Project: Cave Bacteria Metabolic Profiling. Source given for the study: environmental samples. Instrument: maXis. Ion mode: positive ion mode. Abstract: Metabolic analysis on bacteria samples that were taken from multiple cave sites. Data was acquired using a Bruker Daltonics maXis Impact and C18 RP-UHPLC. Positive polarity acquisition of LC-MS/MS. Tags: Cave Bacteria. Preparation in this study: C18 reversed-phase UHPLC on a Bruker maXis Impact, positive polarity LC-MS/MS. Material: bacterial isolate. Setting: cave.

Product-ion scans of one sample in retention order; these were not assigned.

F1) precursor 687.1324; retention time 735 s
           Mass    Relative (%)
       117.0945               6
       331.2028               5
       409.2653               5
       467.3102               5
       467.8102               5
       505.3311               6
       621.4099               5
       685.4280               9
       685.6040               7
       687.1312             100

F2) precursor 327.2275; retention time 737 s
           Mass    Relative (%)
       115.9618               9
       220.8688              11
       230.8661              14
       233.8936              13
       235.8960              10
       238.8791              12
       256.8906              12
       261.8936              16
       325.2108              19
       327.2282             100

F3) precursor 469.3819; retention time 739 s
           Mass    Relative (%)
        90.9765               8
       140.0694              14
       174.9894               9
       293.1890               9
       302.1342               8
       327.2730               7
       337.1745               8
       365.2186               9
       401.2255               8
       469.3819             100

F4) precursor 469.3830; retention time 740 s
           Mass    Relative (%)
       100.1116               6
       140.0764               7
       170.9902               6
       179.0179               6
       181.9527               7
       299.1993               6
       301.2106               6
       351.1866               6
       466.5296               7
       469.3830             100

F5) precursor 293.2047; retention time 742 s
           Mass    Relative (%)
        52.9055              12
       115.9634             100
       116.9739              19
       117.9589              50
       119.9537              15
       125.0909              11
       133.9750              27
       179.1163              11
       262.1261              11
       291.2739              14

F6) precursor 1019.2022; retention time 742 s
           Mass    Relative (%)
       118.0952              11
       244.1685              11
       563.3713              11
       621.4118              11
       661.4309              15
       795.5287              12
       853.5618              11
       969.6603              14
      1003.9882              10
      1019.2038             100

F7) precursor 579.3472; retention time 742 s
           Mass    Relative (%)
       202.9063              11
       255.0653              11
       298.3059              11
       299.2095              14
       301.1450              18
       308.1531              13
       343.2087              17
       345.2038              10
       373.2275              11
       579.3478             100

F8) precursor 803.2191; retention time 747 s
           Mass    Relative (%)
       275.1174              19
       351.2275              34
       389.2458              22
       430.2847              30
       438.2848              26
       447.2887              36
       563.3582              30
       799.4688              31
       801.4807              27
       803.2167             100

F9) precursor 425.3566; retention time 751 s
           Mass    Relative (%)
       157.0157              21
       158.9945              21
       171.0318              23
       174.9893              17
       185.0087              33
       187.0028              17
       189.0087              23
       195.0667              22
       199.0011              22
       425.3561             100

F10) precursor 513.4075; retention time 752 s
           Mass    Relative (%)
        89.0584              10
       155.0344               9
       184.8868               9
       253.0691               9
       256.2612              18
       283.2604              10
       284.2608              10
       311.2872              11
       342.3583              10
       513.4086             100

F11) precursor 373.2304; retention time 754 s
           Mass    Relative (%)
       121.9626              13
       135.0801              13
       166.0618              15
       190.0221              13
       211.1484              13
       325.2064              41
       326.1443              12
       327.2267             100
       328.2291              28
       371.2670              22

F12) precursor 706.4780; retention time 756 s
           Mass    Relative (%)
       133.0891              10
       350.2145              17
       380.2389              15
       447.2988              11
       468.3007              10
       473.1437              12
       621.4012              10
       667.5769              12
       701.1947              11
       706.4767             100

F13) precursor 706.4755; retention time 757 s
           Mass    Relative (%)
       351.2170              17
       380.2458              16
       389.2436              17
       410.2572              14
       438.7934              12
       447.2847              12
       563.3610              17
       621.4136              11
       667.5609              11
       706.4782             100

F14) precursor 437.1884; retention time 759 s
           Mass    Relative (%)
       126.9696              16
       177.0127              17
       209.0487              16
       217.0406              16
       233.0721              15
       245.8265              16
       267.1039              19
       270.3180              25
       435.3265              34
       437.1895             100

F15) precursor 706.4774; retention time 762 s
           Mass    Relative (%)
       244.1636               7
       322.2040               9
       371.2418               7
       409.2614               6
       438.7834               8
       447.2915               6
       467.8137               7
       667.5598               7
       679.4684               7
       706.4765             100

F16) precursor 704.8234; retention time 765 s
           Mass    Relative (%)
       186.1233              47
       380.2417             100
       380.7374              58
       389.2460              77
       409.2626              46
       438.7794              69
       447.2883              58
       487.3194              50
       496.8314              57
       679.4536              66

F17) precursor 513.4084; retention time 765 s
           Mass    Relative (%)
       120.0798              10
       173.0602               9
       223.1180               9
       231.0948               9
       233.0793              10
       256.2643              12
       272.2627              10
       283.2620              16
       343.2120              13
       513.4058             100

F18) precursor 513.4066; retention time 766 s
           Mass    Relative (%)
        88.0763              11
       127.0055              13
       146.9118              12
       195.1222              13
       233.0995              12
       256.2625              19
       283.2592              13
       327.2269              29
       447.3302              12
       513.4106             100

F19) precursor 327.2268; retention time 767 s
           Mass    Relative (%)
       115.9654              10
       130.9969               9
       192.8687               9
       202.8663               9
       210.8790              10
       215.8877              12
       230.8781              12
       281.1898               9
       325.2111              11
       327.2280             100

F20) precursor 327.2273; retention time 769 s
           Mass    Relative (%)
        90.9781               6
       115.9603               8
       119.9621               6
       210.8783               6
       215.8889              14
       220.8663               6
       233.8975              13
       243.8807               6
       325.2121              13
       327.2268             100

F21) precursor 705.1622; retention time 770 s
           Mass    Relative (%)
       351.7251              60
       380.2482              73
       409.2595              84
       429.2787              56
       438.2834             100
       447.2876              71
       448.2931              65
       467.3048              53
       496.3344              78
       525.8536              72

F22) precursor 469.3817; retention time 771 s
           Mass    Relative (%)
        93.0719               8
       102.1241               8
       175.0215               8
       199.0220              13
       301.2180               8
       315.1425               8
       339.1725               9
       466.5288              11
       467.2448               9
       469.3832             100

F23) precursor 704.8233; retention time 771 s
           Mass    Relative (%)
       117.0908              46
       351.2292              44
       380.2440              81
       389.2495              49
       409.2649             100
       437.2744              47
       438.2853              42
       467.3137              56
       505.3299              48
       612.8999              55

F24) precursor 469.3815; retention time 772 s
           Mass    Relative (%)
       118.9714               7
       174.9902               6
       202.9908               6
       209.0793               6
       326.9556               6
       337.1880               7
       449.0340               7
       466.5288               9
       467.2356               7
       469.3812             100

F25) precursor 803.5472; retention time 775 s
           Mass    Relative (%)
       117.0926              11
       244.1618              10
       322.0786              11
       438.2825              16
       447.2938              15
       467.3031              14
       505.3331              11
       525.3414              16
       641.9547              10
       803.5458             100

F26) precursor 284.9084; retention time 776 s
           Mass    Relative (%)
       115.9657              64
       117.9581              39
       174.8624              39
       192.8715             100
       194.8704              40
       210.8848              96
       215.8852              62
       217.8804              75
       220.8654              51
       228.8955              48

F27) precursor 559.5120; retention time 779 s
           Mass    Relative (%)
       148.9885               8
       233.0732               7
       235.1095               8
       263.2079               7
       271.1615               7
       289.1315               7
       327.2260              24
       439.9027              10
       557.4329              38
       559.5122             100

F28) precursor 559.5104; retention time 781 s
           Mass    Relative (%)
       167.1004               5
       229.0803               5
       255.0629               6
       289.1449               5
       327.2244               7
       373.2314               9
       475.8188               5
       488.4496               6
       557.4319              33
       559.5130             100

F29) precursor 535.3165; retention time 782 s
           Mass    Relative (%)
       111.0447               9
       158.9630               9
       162.9993              10
       181.9489              10
       266.9943              10
       282.2769              11
       301.2510               9
       319.8065              11
       469.7979              11
       535.3220             100

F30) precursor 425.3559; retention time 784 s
           Mass    Relative (%)
       140.9901              14
       154.9722              13
       155.0415              13
       170.9964              12
       181.0282              12
       189.0033              24
       198.9995              22
       359.2059              17
       377.2609              14
       425.3568             100

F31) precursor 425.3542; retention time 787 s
           Mass    Relative (%)
       118.9799              11
       145.0132              11
       154.9869              11
       170.9956              23
       184.9836              14
       185.0063              12
       201.0198              15
       289.1379              11
       337.1583              12
       425.3549             100

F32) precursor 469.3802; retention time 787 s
           Mass    Relative (%)
       137.1320               7
       232.1681               8
       265.0845               7
       269.1225               7
       325.1425               6
       375.2410               7
       384.2974               8
       427.1675               6
       467.5268              12
       469.3799             100

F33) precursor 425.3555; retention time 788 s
           Mass    Relative (%)
       157.0160              17
       158.9941              21
       173.0061              12
       174.9607              14
       174.9905              18
       185.0084              14
       185.0349              12
       186.9885              19
       190.9973              13
       425.3566             100

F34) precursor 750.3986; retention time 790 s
           Mass    Relative (%)
       693.3477               4
       695.3477               5
       709.3716             100
       710.3776              46
       711.3746              60
       712.3745              20
       713.3599               4

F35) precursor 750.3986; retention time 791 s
           Mass    Relative (%)
       343.2192               4
       709.3720             100
       709.4579               4
       710.3766              48
       711.3754              47
       712.3745              12

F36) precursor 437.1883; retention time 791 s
           Mass    Relative (%)
       101.1060              14
       156.9804              12
       157.0028              15
       161.0610              14
       167.1285              13
       305.0750              13
       325.2126              13
       348.9611              13
       435.3205              24
       437.1855             100

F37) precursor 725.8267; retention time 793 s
           Mass    Relative (%)
       310.9918               8
       389.2469              13
       429.7637               7
       467.3026              10
       496.8278               8
       554.8571               8
       685.4261              21
       686.4325               8
       687.4338               9
       725.8199             100

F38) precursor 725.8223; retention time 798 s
           Mass    Relative (%)
       389.2403              10
       409.2768               6
       438.2802              17
       496.3295               6
       525.3467               7
       679.4597               8
       680.4623               7
       685.4257              10
       686.4351               7
       725.8210             100

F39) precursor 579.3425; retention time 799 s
           Mass    Relative (%)
       231.0215              10
       248.1831               9
       255.0484              10
       273.1416               9
       282.0100               9
       327.2231              31
       369.1207              10
       441.3288               9
       577.3929              10
       579.3409             100

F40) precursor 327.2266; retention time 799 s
           Mass    Relative (%)
       115.9612              15
       116.9697               7
       174.9001               6
       219.8801               7
       220.8606               7
       233.8999              12
       235.8893               8
       238.8750               7
       325.2114               6
       327.2254             100

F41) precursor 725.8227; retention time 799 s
           Mass    Relative (%)
       186.1272              11
       409.2587               9
       409.7653               8
       438.2842               8
       467.3060               8
       496.3248              12
       679.4534               8
       685.4294              11
       686.4368               9
       725.8210             100

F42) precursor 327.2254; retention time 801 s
           Mass    Relative (%)
        98.9617               7
       116.9712               9
       192.8729               8
       220.8646              14
       222.8667              11
       233.8995               8
       238.8765               8
       251.9062               8
       325.2111              21
       327.2253             100

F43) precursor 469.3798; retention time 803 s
           Mass    Relative (%)
       158.9939               7
       185.1104               7
       190.0213               8
       229.0346               7
       337.1672              10
       367.1371               8
       433.3326               8
       466.5318               7
       467.5388               7
       469.3820             100

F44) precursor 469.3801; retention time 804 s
           Mass    Relative (%)
       118.9753               9
       200.2327               8
       205.0115               8
       265.0808               6
       302.2136               7
       331.1624               6
       381.1702               6
       423.2524               7
       467.5350              10
       469.3815             100

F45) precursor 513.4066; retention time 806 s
           Mass    Relative (%)
       191.0364               6
       256.2590              12
       256.2867               6
       274.2650              11
       283.2581               7
       284.2680               6
       308.0921               6
       328.2230               6
       469.3860               6
       513.4053             100

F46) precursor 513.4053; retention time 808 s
           Mass    Relative (%)
        92.0599               7
       154.9917               7
       248.3126               7
       256.2610              14
       283.1525               8
       283.2591              27
       343.2204              11
       397.1049               7
       511.3837               8
       513.4034             100

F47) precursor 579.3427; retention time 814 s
           Mass    Relative (%)
       158.9663              12
       255.0529              20
       275.0401              13
       277.2135              12
       289.2253              13
       301.1422              15
       327.2229              18
       343.2200              17
       577.3862              12
       579.3409             100

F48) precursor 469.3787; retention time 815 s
           Mass    Relative (%)
       156.9975               6
       170.9981               8
       184.9777              11
       199.0194              10
       241.0463               7
       241.0679               8
       339.1789               6
       353.2324               6
       467.2151               7
       469.3801             100

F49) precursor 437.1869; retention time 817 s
           Mass    Relative (%)
        90.9740              11
       123.0531              14
       167.9978              12
       169.1023              12
       234.1312              12
       292.1327              11
       301.1395              12
       303.1152              14
       435.3208              27
       437.1883             100

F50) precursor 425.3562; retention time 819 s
           Mass    Relative (%)
       130.9986               9
       155.0163              16
       158.9881               9
       169.0280               9
       178.9993              13
       183.0580               9
       211.0896               9
       217.0356               9
       233.9064               9
       425.3541             100

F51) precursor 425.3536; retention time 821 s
           Mass    Relative (%)
       116.9675              11
       126.9640              11
       142.9971              10
       145.0116               9
       174.9888              11
       184.9832               8
       185.0066              11
       190.9985              10
       271.1180               8
       425.3536             100

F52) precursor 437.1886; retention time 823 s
           Mass    Relative (%)
       130.1581              16
       140.0650              11
       227.0952              11
       231.0483              12
       255.0621              17
       301.2041              13
       312.1453              11
       317.1640              11
       327.2285              14
       437.1852             100

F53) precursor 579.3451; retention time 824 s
           Mass    Relative (%)
       116.1112               9
       214.0542               9
       214.0803               8
       276.1057               9
       293.1971              13
       327.2274              11
       329.2514               9
       373.2308               9
       577.3809               9
       579.3430             100

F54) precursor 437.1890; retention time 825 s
           Mass    Relative (%)
       127.1146              11
       142.9769              10
       173.0153              11
       213.0172              10
       255.0544              15
       325.2185              10
       327.2419              11
       394.2220              12
       435.3129              16
       437.1876             100

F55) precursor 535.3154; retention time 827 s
           Mass    Relative (%)
       158.9662              11
       205.0599              12
       233.0742              10
       255.0702              10
       263.1329              10
       301.2072              18
       308.8322              10
       327.2256              13
       346.2108              10
       535.3179             100

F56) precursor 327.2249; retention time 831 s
           Mass    Relative (%)
        90.8621               7
       117.9586               7
       215.8881               7
       220.8684               8
       228.8889               7
       233.8983               8
       235.8903               7
       245.8782              10
       325.2098              18
       327.2249             100

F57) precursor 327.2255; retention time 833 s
           Mass    Relative (%)
       115.9623               8
       210.8773               8
       215.8892              15
       230.8616               8
       233.8976              27
       238.8770               8
       245.0220               7
       263.8828               8
       325.2086              20
       327.2246             100

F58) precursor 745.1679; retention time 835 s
           Mass    Relative (%)
       273.1907              13
       282.6978              12
       429.7798              20
       438.2813              19
       467.3052              19
       485.9828              12
       496.3277              17
       697.7593              15
       736.1350              16
       745.1683             100

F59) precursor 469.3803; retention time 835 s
           Mass    Relative (%)
       134.9987               9
       172.9968              10
       183.1146               9
       201.1593               8
       289.0868               8
       307.1231               8
       327.2228              11
       376.2617               9
       404.2668               8
       469.3801             100

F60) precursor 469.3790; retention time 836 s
           Mass    Relative (%)
       103.0741               8
       119.0404               7
       176.0639               8
       201.2382               7
       220.9048               7
       255.1466               7
       323.1524               7
       353.1581               6
       466.5260              11
       469.3799             100

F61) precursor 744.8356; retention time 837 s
           Mass    Relative (%)
       157.0996               7
       313.1950               7
       438.2835              10
       447.2855              10
       467.2946              10
       525.3452               8
       554.3618               9
       583.3846              14
       737.4941               7
       744.8317             100
